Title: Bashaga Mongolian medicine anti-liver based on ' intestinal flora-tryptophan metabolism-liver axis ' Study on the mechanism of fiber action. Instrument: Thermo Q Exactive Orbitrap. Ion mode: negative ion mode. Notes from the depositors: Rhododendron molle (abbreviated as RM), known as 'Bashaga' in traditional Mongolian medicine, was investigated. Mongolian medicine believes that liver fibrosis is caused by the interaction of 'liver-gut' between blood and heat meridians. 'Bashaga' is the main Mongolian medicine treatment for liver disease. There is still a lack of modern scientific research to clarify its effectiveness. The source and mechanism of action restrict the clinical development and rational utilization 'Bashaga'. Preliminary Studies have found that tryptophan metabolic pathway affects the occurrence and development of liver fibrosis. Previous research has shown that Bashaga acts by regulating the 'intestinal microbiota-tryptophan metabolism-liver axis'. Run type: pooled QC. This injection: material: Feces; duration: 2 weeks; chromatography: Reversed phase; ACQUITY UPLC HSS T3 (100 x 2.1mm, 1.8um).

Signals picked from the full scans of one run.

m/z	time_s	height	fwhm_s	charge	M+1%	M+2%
525.2881	263	6.0e4	13	-	-	-
239.1285	263	5.5e4	33	-	-	-
505.3538	263	4.3e4	17	-	-	-
542.3159	263	4.2e4	15	-	-	-
307.1186	263	4.0e4	17	-	-	-
519.2964	263	2.8e4	20	-	-	-
128.0089	265	2.4e5	55	-	-	-
129.9746	265	6.7e4	20	-	-	-
374.2627	265	3.1e4	17	-	-	-
503.3379	269	5.4e5	11	1	34	-
671.2754	269	4.2e5	9	1	42	-
675.3061	269	4.0e5	11	1	36	-
359.2804	269	3.7e5	11	1	24	-
567.2991	269	3.5e5	13	1	31	-
211.1333	269	3.4e5	9	-	-	-
354.0093	269	3.1e5	9	-	-	-
473.2910	269	3.1e5	11	1	35	-
341.1968	269	2.8e5	11	1	20	-
369.0912	269	2.3e5	9	-	-	-
346.0593	269	2.2e5	9	-	-	-
321.1703	269	2.1e5	13	-	-	-
167.1432	269	1.7e5	9	-	-	-
394.2441	269	1.4e5	11	-	-	-
399.2372	269	1.3e5	11	-	-	-
565.2830	269	1.3e5	9	-	-	-
149.9934	269	1.2e5	15	-	-	-
459.2750	269	1.2e5	22	-	-	-
319.0404	269	1.0e5	9	-	-	-
685.2528	269	9.6e4	9	-	-	-
115.9194	269	9.1e4	17	-	-	-
379.2490	269	7.8e4	13	-	-	-
417.2645	269	7.3e4	35	-	-	-
449.3271	269	7.1e4	13	-	-	-
166.8908	269	6.9e4	20	-	-	-
431.1734	269	6.7e4	17	-	-	-
589.3032	269	6.5e4	9	-	-	-
481.2795	269	6.5e4	17	-	-	-
249.8486	269	6.3e4	48	-	-	-
339.2176	269	5.7e4	35	-	-	-
483.2055	269	5.3e4	17	-	-	-
529.2831	269	5.2e4	26	-	-	-
439.1796	269	4.5e4	17	-	-	-
371.1530	269	4.1e4	9	-	-	-
151.0389	269	3.6e4	11	-	-	-
375.2176	269	3.5e4	31	-	-	-
526.3206	271	5.3e5	9	-	-	-
409.1721	271	4.6e5	9	1	20	-
299.1862	271	4.1e5	9	-	-	-
253.1443	271	3.5e5	22	-	-	-
551.2684	271	3.5e5	9	1	34	-
379.2126	271	2.6e5	9	-	-	-
463.3067	271	2.4e5	20	1	30	-
325.2019	271	2.4e5	9	1	17	-
475.3066	271	2.0e5	9	-	-	-
477.3221	271	2.0e5	13	1	31	-
483.2730	271	1.8e5	24	1	34	-
861.2439	271	1.6e5	9	-	-	-
481.3168	271	1.5e5	9	1	37	-
539.3035	271	1.4e5	13	-	-	-
280.6217	271	1.3e5	20	2	29	-
509.3119	271	1.3e5	9	-	-	-
393.2283	271	1.1e5	31	-	-	-
225.9261	271	1.0e5	22	-	-	-
524.3059	271	9.2e4	11	-	-	-
535.2733	271	9.1e4	9	-	-	-
537.2537	271	8.0e4	26	-	-	-
369.1376	271	7.9e4	11	-	-	-
393.2648	271	7.8e4	9	-	-	-
509.3481	271	7.8e4	9	-	-	-
495.2958	271	7.6e4	11	-	-	-
146.0236	271	7.6e4	87	-	-	-
491.3379	271	7.6e4	20	-	-	-
357.2646	271	7.5e4	31	-	-	-
349.1688	271	6.8e4	11	-	-	-
511.2732	271	6.8e4	9	-	-	-
286.6219	271	6.6e4	11	-	-	-
335.2228	271	6.2e4	26	-	-	-
459.3116	271	6.0e4	13	-	-	-
385.1680	271	5.8e4	15	-	-	-
581.2026	271	5.7e4	11	-	-	-
559.3486	271	5.5e4	15	-	-	-
355.2126	271	5.5e4	20	-	-	-
520.3361	271	5.2e4	11	-	-	-
417.2294	271	4.2e4	9	-	-	-
467.2107	271	3.7e4	22	-	-	-
354.2368	271	2.5e4	24	-	-	-
365.2331	273	2.5e5	11	-	-	-
551.3038	273	1.1e5	13	-	-	-
855.4736	273	9.5e4	13	1	56	-
397.1678	273	8.2e4	31	-	-	-
361.2023	273	7.9e4	11	-	-	-
515.3218	273	3.8e4	11	-	-	-
395.2076	273	3.0e4	22	-	-	-
437.2903	273	2.1e4	15	-	-	-
485.2908	276	2.4e5	11	1	32	-
553.2105	276	1.6e5	11	-	-	-
911.5004	276	1.5e5	9	1	68	-
113.0231	276	2.2e4	48	-	-	-
293.1395	278	1.6e5	11	-	-	-
136.0505	278	2.9e4	22	-	-	-
521.3482	280	2.0e5	11	1	32	-
795.4526	280	1.4e5	7	-	-	-
338.8590	280	6.1e4	24	-	-	-
523.2736	280	4.3e4	13	-	-	-
551.1943	280	3.5e4	9	-	-	-
349.2381	280	2.8e4	9	-	-	-
285.2071	282	1.4e5	9	-	-	-
323.1533	282	1.3e5	11	-	-	-
333.2072	282	9.1e4	9	-	-	-
331.1554	282	7.3e4	9	-	-	-
152.0455	282	2.3e4	18	-	-	-
197.8000	282	2.2e4	15	-	-	-
123.0187	282	2.0e4	20	-	-	-
498.2894	284	3.0e5	9	1	29	-
720.3575	284	2.2e5	7	-	-	-
471.2754	284	1.8e5	13	-	-	-
343.0724	284	1.0e5	9	-	-	-
241.1443	284	7.2e4	15	-	-	-
247.8921	284	3.9e4	59	-	-	-
307.1915	284	2.4e4	13	-	-	-
501.3222	287	1.9e5	11	1	36	-
291.1238	287	1.7e5	9	-	-	-
225.0552	287	1.1e5	9	-	-	-
498.2501	287	5.5e4	11	-	-	-
175.0616	287	2.3e4	22	-	-	-
313.2384	289	4.5e5	13	1	16	-
213.9160	289	4.0e5	44	-	-	-
526.3206	289	3.6e5	9	1	30	-
551.2683	289	3.0e5	13	-	-	-
327.1813	289	1.6e5	9	-	-	-
471.2421	289	1.3e5	11	1	23	-
449.1849	289	1.2e5	9	-	-	-
497.3487	289	9.3e4	15	-	-	-
396.2153	289	9.2e4	11	-	-	-
385.2054	289	7.9e4	13	-	-	-
227.1284	289	7.8e4	13	-	-	-
569.3146	289	5.5e4	24	1	43	-
287.7466	289	5.1e4	33	-	-	-
543.2634	289	4.7e4	9	-	-	-
376.2159	289	4.0e4	9	-	-	-
448.3151	289	3.7e4	11	-	-	-
337.2384	289	3.5e4	9	-	-	-
611.3444	289	3.4e4	22	-	-	-
303.1089	289	3.1e4	18	-	-	-
357.2283	289	2.7e4	13	-	-	-
197.8157	289	2.7e4	20	-	-	-
179.9354	289	2.6e4	35	-	-	-
496.3359	289	2.4e4	13	-	-	-
229.1804	289	2.2e4	18	-	-	-
267.1274	291	1.5e5	7	-	-	-
524.3051	291	1.3e5	9	-	-	-
553.3195	291	1.1e5	13	1	33	-
387.2541	291	9.5e4	9	-	-	-
357.2646	291	8.1e4	13	-	-	-
469.2263	291	4.3e4	11	-	-	-
218.8758	291	2.0e4	11	-	-	-
484.3028	293	4.5e5	7	1	28	-
357.1741	293	1.6e5	15	1	23	-
433.2594	293	8.0e4	13	-	-	-
321.2070	293	3.6e4	11	-	-	-
554.7185	295	1.6e5	20	-	-	-
408.7885	295	9.3e4	22	-	-	-
306.8683	295	5.7e4	20	-	-	-
619.2566	295	5.3e4	13	-	-	-
370.8388	295	5.1e4	31	-	-	-
279.8609	295	3.6e4	35	-	-	-
322.8508	295	2.8e4	20	-	-	-
149.0233	295	2.3e4	24	-	-	-
593.3343	298	4.2e5	9	1	38	-
498.2894	298	2.4e5	13	-	-	-
314.8175	298	4.1e4	35	-	-	-
390.2731	298	3.4e4	11	-	-	-
263.8662	298	3.1e4	50	-	-	-
100.9521	298	2.6e4	17	-	-	-
501.3222	300	4.1e5	13	1	31	-
255.1601	300	3.7e5	15	-	-	-
207.1020	300	3.1e5	9	-	-	-
651.4109	300	2.3e5	11	1	39	-
515.3020	300	1.5e5	11	-	-	-
243.1599	300	1.1e5	9	-	-	-
251.0923	300	1.1e5	9	-	-	-
285.1262	300	6.6e4	11	-	-	-
501.2856	300	6.5e4	11	-	-	-
242.8995	300	5.9e4	42	-	-	-
383.2227	300	5.7e4	9	-	-	-
533.3484	300	2.4e4	15	-	-	-
341.8360	300	2.2e4	29	-	-	-
491.2781	302	2.1e5	33	1	36	-
399.1844	302	1.2e5	13	-	-	-
457.2961	302	1.0e5	15	-	-	-
485.3272	302	7.3e4	11	-	-	-
385.2595	302	4.0e4	20	-	-	-
331.1914	302	3.2e4	15	-	-	-
383.1526	302	3.1e4	22	-	-	-
360.1932	304	1.3e5	7	-	-	-
503.2319	304	1.3e5	9	-	-	-
638.3312	304	9.5e4	22	-	-	-
177.0912	304	5.3e4	26	-	-	-
293.6300	304	5.2e4	13	-	-	-
369.1379	304	5.1e4	13	-	-	-
423.2056	304	3.8e4	20	-	-	-
454.2894	304	3.5e4	11	-	-	-
321.8719	304	3.5e4	35	-	-	-
415.2487	304	3.4e4	9	-	-	-
521.2581	304	2.8e4	15	-	-	-
451.2702	306	3.7e5	13	1	27	-
463.3067	306	2.1e5	24	1	32	-
349.2020	306	1.6e5	11	-	-	-
402.3124	306	7.6e4	9	-	-	-
555.3537	306	6.8e4	41	-	-	-
553.2454	306	6.4e4	15	-	-	-
507.2049	306	3.9e4	13	-	-	-
399.2751	306	3.1e4	15	-	-	-
463.2706	306	3.0e4	33	-	-	-
218.8759	306	2.4e4	20	-	-	-
117.0180	306	2.2e4	20	-	-	-
483.2728	309	3.2e5	24	1	28	-
465.3224	309	1.9e5	17	1	26	-
535.3641	309	1.5e5	13	1	38	-
553.2839	309	1.3e5	15	-	-	-
259.1913	309	6.8e4	15	-	-	-
379.2492	309	5.1e4	15	-	-	-
306.8157	309	4.8e4	35	-	-	-
717.1262	309	3.3e4	15	-	-	-
362.7143	309	3.3e4	63	-	-	-
275.9062	309	3.0e4	13	-	-	-
596.3231	311	4.5e5	20	1	39	-
174.9552	311	4.0e5	100	-	-	-
124.8900	311	3.9e5	20	-	-	-
498.2821	311	3.2e5	11	1	26	-
391.1551	311	3.1e5	9	-	-	-
311.1863	311	2.6e5	9	-	-	-
485.2913	311	2.4e5	13	1	28	-
149.9120	311	2.2e5	48	-	-	-
239.9033	311	2.1e5	55	-	-	-
495.3328	311	2.0e5	17	-	-	-
280.1243	311	2.0e5	57	-	-	-
249.1130	311	1.8e5	9	-	-	-
406.2681	311	1.4e5	9	-	-	-
225.9261	311	1.4e5	39	-	-	-
719.4133	311	1.2e5	15	1	33	-
208.9358	311	1.1e5	28	-	-	-
445.2961	311	1.0e5	24	-	-	-
495.2965	311	9.9e4	9	-	-	-
191.8543	311	9.6e4	46	-	-	-
491.3380	311	8.8e4	128	-	-	-
565.2836	311	8.4e4	24	-	-	-
185.8648	311	6.8e4	26	-	-	-
335.2227	311	6.7e4	17	-	-	-
481.2941	311	5.7e4	9	-	-	-
223.1699	311	5.7e4	13	-	-	-
503.3013	311	5.1e4	24	-	-	-
469.2967	311	2.9e4	13	-	-	-
447.3117	313	1.4e5	22	-	-	-
567.2991	313	1.1e5	17	-	-	-
698.9094	313	4.2e4	24	-	-	-
328.0521	313	2.8e4	24	-	-	-
578.2194	315	2.2e5	11	1	38	-
535.2201	315	2.2e5	13	-	-	-
461.2913	315	1.9e5	13	1	35	-
605.2032	315	1.7e5	13	-	-	-
325.2020	315	1.6e5	22	1	15	-
527.1870	315	1.5e5	15	-	-	-
109.0394	315	1.4e5	13	-	-	-
571.1955	315	1.2e5	7	-	-	-
582.2136	315	1.1e5	13	-	-	-
551.3043	315	1.1e5	26	-	-	-
879.6334	315	9.3e4	11	-	-	-
541.2115	315	8.4e4	13	-	-	-
493.3537	315	8.4e4	20	-	-	-
541.2825	315	8.0e4	11	-	-	-
225.0553	315	7.3e4	17	-	-	-
509.3120	315	7.2e4	39	-	-	-
122.0347	315	6.9e4	20	-	-	-
148.0505	315	6.7e4	30	-	-	-
423.2757	315	6.6e4	11	-	-	-
237.1857	315	6.3e4	13	-	-	-
134.0348	315	6.3e4	46	-	-	-
655.4420	315	5.9e4	22	-	-	-
130.0399	315	5.7e4	20	-	-	-
125.0344	315	5.1e4	35	-	-	-
245.0428	315	4.8e4	17	-	-	-
622.1929	315	4.7e4	15	-	-	-
137.0345	315	4.6e4	26	-	-	-
555.3316	315	4.5e4	17	-	-	-
700.1350	315	4.4e4	22	-	-	-
455.2800	315	4.2e4	13	-	-	-
131.0349	315	3.9e4	17	-	-	-
573.1964	315	3.5e4	15	-	-	-
483.3327	315	3.3e4	11	-	-	-
410.2312	317	5.0e5	17	1	25	-
132.8667	317	4.2e5	22	-	-	-
193.8148	317	3.9e5	57	-	-	-
926.4833	317	3.5e5	7	-	-	-
126.9038	317	3.4e5	11	-	-	-
552.1270	317	3.4e5	9	1	33	85
393.1953	317	3.3e5	11	-	-	-
135.9699	317	3.0e5	13	-	-	-
164.8351	317	3.0e5	17	-	-	-
224.8030	317	2.6e5	24	-	-	-
580.1978	317	2.5e5	11	1	24	-
554.2037	317	2.2e5	13	-	-	-
134.8639	317	1.9e5	26	-	-	-
191.9455	317	1.8e5	28	-	-	-
477.3221	317	1.6e5	30	-	-	-
519.3326	317	1.6e5	13	1	24	-
177.8439	317	1.5e5	15	-	-	-
683.1454	317	1.5e5	11	1	48	25
423.1848	317	1.5e5	9	-	-	-
226.8008	317	1.4e5	26	-	-	-
427.2610	317	1.3e5	9	-	-	-
136.8620	317	1.3e5	17	-	-	-
179.8410	317	1.2e5	11	-	-	-
129.9746	317	1.2e5	11	-	-	-
517.3168	317	1.1e5	17	-	-	-
392.2292	317	1.1e5	9	-	-	-
311.1499	317	1.1e5	11	-	-	-
209.0449	317	1.0e5	111	-	-	-
545.2789	317	9.9e4	20	-	-	-
457.2808	317	9.4e4	13	-	-	-
572.3436	317	8.8e4	11	-	-	-
383.2425	317	8.4e4	9	-	-	-
280.6265	317	8.1e4	24	-	-	-
401.1999	317	7.9e4	22	-	-	-
556.1204	317	7.7e4	9	-	-	-
525.2869	317	7.5e4	13	-	-	-
556.2067	317	7.1e4	7	-	-	-
158.8457	317	7.0e4	13	-	-	-
203.7983	317	6.3e4	37	-	-	-
105.9591	317	6.3e4	37	-	-	-
439.2703	317	6.3e4	13	-	-	-
527.2641	317	6.1e4	11	-	-	-
409.1723	317	5.8e4	9	-	-	-
268.7790	317	5.5e4	13	-	-	-
485.3275	317	5.5e4	13	-	-	-
552.2039	317	5.4e4	9	-	-	-
557.3695	317	5.3e4	15	-	-	-
316.7391	317	5.3e4	17	-	-	-
170.8324	317	5.3e4	15	-	-	-
356.0471	317	5.2e4	24	-	-	-
494.3570	317	5.0e4	9	-	-	-
119.9457	317	4.7e4	28	-	-	-
477.2671	317	4.7e4	9	-	-	-
329.0282	317	4.3e4	20	-	-	-
555.2993	317	4.2e4	9	-	-	-
249.9966	317	4.1e4	20	-	-	-
171.0659	317	3.6e4	28	-	-	-
557.3145	317	3.5e4	11	-	-	-
531.2971	317	3.3e4	24	-	-	-
525.3073	317	3.0e4	13	-	-	-
317.1756	319	2.3e5	9	-	-	-
497.3485	319	1.8e5	13	1	45	-
727.2392	319	8.0e4	9	-	-	-
535.2731	319	7.5e4	13	-	-	-
285.2071	319	6.9e4	13	-	-	-
177.0912	319	6.6e4	13	-	-	-
132.0555	319	3.2e4	28	-	-	-
222.8293	322	5.2e5	67	-	-	-
224.8264	322	4.7e5	63	-	-	-
486.3182	322	3.3e5	9	-	-	-
313.2384	322	2.8e5	13	1	21	-
106.0397	322	2.3e5	54	-	-	-
549.1036	322	1.8e5	9	-	-	-
491.3009	322	1.8e5	9	-	-	-
257.8190	322	1.7e5	67	-	-	-
459.1790	322	1.7e5	9	-	-	-
505.3537	322	1.1e5	13	-	-	-
269.1758	322	1.1e5	7	-	-	-
897.4847	322	1.0e5	11	1	64	-
449.2911	322	9.8e4	11	-	-	-
656.3287	322	5.3e4	9	-	-	-
301.2020	322	5.1e4	9	-	-	-
409.2596	322	4.8e4	13	-	-	-
631.3265	324	4.4e5	7	-	-	-
721.4290	324	3.1e5	20	1	45	-
680.3273	324	3.1e5	7	-	-	-
921.4849	324	2.0e5	7	1	52	-
178.8331	324	1.8e5	20	-	-	-
226.8235	324	1.6e5	65	-	-	-
497.2943	324	1.6e5	11	1	33	-
176.8360	324	1.6e5	54	-	-	-
633.3247	324	1.3e5	9	-	-	-
145.8611	324	1.1e5	54	-	-	-
487.1737	324	1.0e5	11	-	-	-
407.2105	324	9.8e4	13	-	-	-
553.3199	324	9.8e4	37	-	-	-
659.3179	324	8.9e4	17	-	-	-
200.8047	324	8.7e4	46	-	-	-
781.5588	324	8.1e4	24	-	-	-
139.8717	324	6.9e4	20	-	-	-
478.3259	324	6.2e4	13	-	-	-
197.7979	324	5.5e4	46	-	-	-
397.2593	324	5.0e4	28	-	-	-
195.8010	324	4.9e4	17	-	-	-
122.0235	324	4.6e4	30	-	-	-
180.8301	324	3.9e4	68	-	-	-
657.4573	324	3.9e4	28	-	-	-
527.3036	324	3.2e4	46	-	-	-
407.2439	324	3.0e4	37	-	-	-
695.2743	326	4.0e5	9	1	42	-
